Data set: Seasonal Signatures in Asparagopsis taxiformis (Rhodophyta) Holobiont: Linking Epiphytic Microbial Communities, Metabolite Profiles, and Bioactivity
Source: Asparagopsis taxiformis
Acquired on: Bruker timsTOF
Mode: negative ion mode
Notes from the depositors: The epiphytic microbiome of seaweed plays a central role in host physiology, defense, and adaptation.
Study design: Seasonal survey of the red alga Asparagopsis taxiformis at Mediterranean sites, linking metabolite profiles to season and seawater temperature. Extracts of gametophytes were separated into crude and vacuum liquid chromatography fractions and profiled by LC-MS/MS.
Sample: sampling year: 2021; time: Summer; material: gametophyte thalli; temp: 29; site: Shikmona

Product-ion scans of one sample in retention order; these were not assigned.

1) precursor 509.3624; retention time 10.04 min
m/z 363.1824   100, 433.2642   47, 364.1821   41, 447.3664   39

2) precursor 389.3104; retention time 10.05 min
m/z 329.2872   100

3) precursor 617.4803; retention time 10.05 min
m/z 601.4503   100, 363.1827   85, 531.3746   73, 126.9042   46, 532.3710   39, 602.4493   33, 364.1841   27, 533.3726   26, 283.2634   19, 617.4841   18

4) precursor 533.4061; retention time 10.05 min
m/z 473.3836   100, 474.3864   35, 475.3839   7, 126.9041   3, 219.0873   2

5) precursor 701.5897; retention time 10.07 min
m/z 641.5718   100, 642.5727   41, 312.2904   29, 643.5772   12, 313.2948   6, 516.2885   5, 496.2800   4, 476.2764   3, 456.2633   3

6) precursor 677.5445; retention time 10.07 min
m/z 126.9048   100, 531.3674   13

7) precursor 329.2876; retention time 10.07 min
m/z 329.2870   100, 283.2616   18, 269.2497   10, 313.2582   6, 221.1556   4

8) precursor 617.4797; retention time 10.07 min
m/z 363.1821   100, 602.4501   67, 601.4522   66, 532.3759   59, 531.3673   56, 364.1874   46, 126.9050   42, 617.4785   39, 601.4306   35, 283.2623   25, 365.1800   19, 477.3915   15

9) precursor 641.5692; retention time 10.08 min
m/z 641.5673   100, 161.1007   98, 230.8288   27, 162.1037   24, 345.1093   22

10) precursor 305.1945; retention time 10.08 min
m/z 219.0888   100, 289.1658   69

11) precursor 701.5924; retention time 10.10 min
m/z 641.5720   100, 642.5740   44, 312.2901   16, 643.5770   11, 313.2947   6, 476.2774   3, 496.2800   2, 456.2684   2

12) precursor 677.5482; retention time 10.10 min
m/z 126.9055   100

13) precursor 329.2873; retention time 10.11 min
m/z 329.2891   100, 311.2776   13, 313.2571   8, 283.2630   7, 269.2483   4, 314.2631   3, 312.2670   3, 236.1071   3, 284.2683   3

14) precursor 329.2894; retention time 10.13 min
m/z 329.2881   100, 313.2578   14, 283.2647   9, 311.2737   5, 269.2509   5, 312.2825   4, 221.1529   3, 314.2561   3

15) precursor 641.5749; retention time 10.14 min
m/z 161.0998   100, 641.5685   66, 162.1030   18, 110.4013   16

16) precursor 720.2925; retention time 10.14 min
m/z 126.9046   100, 284.2939   98, 328.2838   91, 312.2943   35, 282.2780   30, 312.2837   30, 693.1433   23

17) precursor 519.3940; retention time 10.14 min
m/z 473.3842   100, 474.3876   37, 475.3841   12, 471.9987   4, 474.4175   4, 388.2751   4

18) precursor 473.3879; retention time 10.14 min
m/z 473.3842   100, 457.3551   23, 387.2721   9, 219.0866   8, 126.9054   6

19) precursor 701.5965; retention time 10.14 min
m/z 641.5720   100, 642.5750   44, 643.5714   11, 312.2912   11, 476.2780   3, 496.2757   2

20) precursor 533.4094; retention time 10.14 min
m/z 473.3847   100, 474.3882   37, 475.3880   6, 126.9044   3

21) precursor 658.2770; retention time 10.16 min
m/z 593.3152   100, 611.3212   70

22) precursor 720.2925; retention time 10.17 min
m/z 284.2968   100, 126.9053   93, 328.2870   85, 312.2917   38

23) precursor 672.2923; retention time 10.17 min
m/z 284.2594   100, 611.3281   23, 282.2789   23, 488.2581   19, 512.2487   16, 448.2358   13, 428.2377   12, 285.2661   12, 517.0555   12, 468.2507   11

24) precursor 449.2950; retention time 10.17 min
m/z 363.1845   100, 433.2629   52, 364.1829   36, 434.2665   12, 356.8444   7, 365.1836   6

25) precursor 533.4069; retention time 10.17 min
m/z 473.3848   100, 474.3866   49, 475.3862   10, 126.9050   4, 219.0895   2

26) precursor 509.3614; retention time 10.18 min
m/z 363.1839   100, 126.9040   98

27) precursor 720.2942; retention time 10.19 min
m/z 284.2965   100, 328.2876   65, 126.9035   64, 329.2904   36, 328.2744   30, 312.2885   26, 314.2938   26, 285.3003   23, 310.2741   17, 510.2601   17, 313.2953   15, 284.0476   15

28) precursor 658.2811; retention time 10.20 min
m/z 284.2597   100, 611.3264   57, 285.2990   54

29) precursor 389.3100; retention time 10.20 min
m/z 329.2863   100, 331.2829   31

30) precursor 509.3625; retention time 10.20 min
m/z 126.9046   100, 433.2578   70, 363.1842   44, 420.0832   41

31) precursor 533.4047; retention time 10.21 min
m/z 473.3845   100, 474.3870   35, 475.3860   6, 219.0876   3, 126.9054   3

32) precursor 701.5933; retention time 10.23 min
m/z 641.5713   100, 642.5742   51, 643.5753   16, 312.2906   9, 313.2960   4

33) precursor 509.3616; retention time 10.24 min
m/z 363.1869   100, 126.9010   98

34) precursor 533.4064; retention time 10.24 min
m/z 473.3844   100, 474.3861   33, 475.3848   7, 126.9043   2, 219.0884   2

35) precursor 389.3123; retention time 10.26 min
m/z 329.2898   100, 330.2896   27, 126.9045   16

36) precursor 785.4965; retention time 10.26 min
m/z 126.9054   100, 785.4915   71, 531.3713   38, 141.0165   28, 532.3771   19, 253.2126   17, 249.1860   15

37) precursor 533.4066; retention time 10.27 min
m/z 473.3845   100, 474.3871   40, 475.3843   8, 126.9050   3

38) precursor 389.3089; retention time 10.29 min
m/z 329.2894   100, 330.2900   93, 389.3085   59, 110.9893   39

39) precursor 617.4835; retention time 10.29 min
m/z 531.3738   100, 363.1854   96, 601.4548   84, 617.4849   45, 602.4509   40, 533.3668   24, 364.1867   17, 603.4581   16, 126.9065   14, 532.3781   13, 534.3692   9

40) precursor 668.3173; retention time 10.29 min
m/z 533.3511   100, 126.9059   54, 312.2823   36, 312.2920   36, 341.0040   29, 339.3264   28, 608.3671   25, 611.3289   19, 534.3647   18, 299.2115   17

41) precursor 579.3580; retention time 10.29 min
m/z 533.3479   100, 126.9023   70, 534.3619   58, 535.3484   49

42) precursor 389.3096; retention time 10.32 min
m/z 329.2867   100, 389.3040   54, 371.2622   33, 330.2892   32

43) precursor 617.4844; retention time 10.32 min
m/z 363.1824   100, 601.4514   91, 531.3687   64, 602.4479   46, 617.4800   32, 532.3705   30, 533.3647   18, 364.1812   15, 533.3772   14, 365.1830   14, 381.1932   14, 126.9056   13, 364.1922   12

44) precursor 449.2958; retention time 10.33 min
m/z 363.1836   100, 433.2623   24, 364.1866   20, 434.2685   18, 365.1806   8, 435.2661   7, 405.2795   7

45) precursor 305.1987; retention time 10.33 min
m/z 219.0890   100, 289.1669   46, 305.1947   46, 290.1663   14

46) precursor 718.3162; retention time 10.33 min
m/z 312.2912   100, 126.9041   30, 313.2957   30, 716.5967   27, 701.5344   22, 241.2173   19, 284.2978   13, 680.6224   13

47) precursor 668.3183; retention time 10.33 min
m/z 533.3499   100, 312.2848   70, 126.9049   66, 112.9815   55, 339.3311   43, 531.3726   37, 611.3342   36, 312.2945   35, 171.0040   33, 189.0179   33

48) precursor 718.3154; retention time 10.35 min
m/z 312.2921   100, 716.5961   45, 126.9037   37, 464.2961   25, 255.2325   23, 701.5777   20, 313.2879   15, 680.6169   15

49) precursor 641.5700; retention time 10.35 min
m/z 641.5737   100, 161.0998   46

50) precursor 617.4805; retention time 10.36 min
m/z 531.3724   100, 601.4466   89, 363.1855   81, 602.4543   40, 617.4868   32, 532.3762   27, 364.1867   26, 603.4571   15

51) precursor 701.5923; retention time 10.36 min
m/z 641.5717   100, 642.5746   52, 643.5755   11, 312.2920   7, 476.2684   3, 313.2927   2
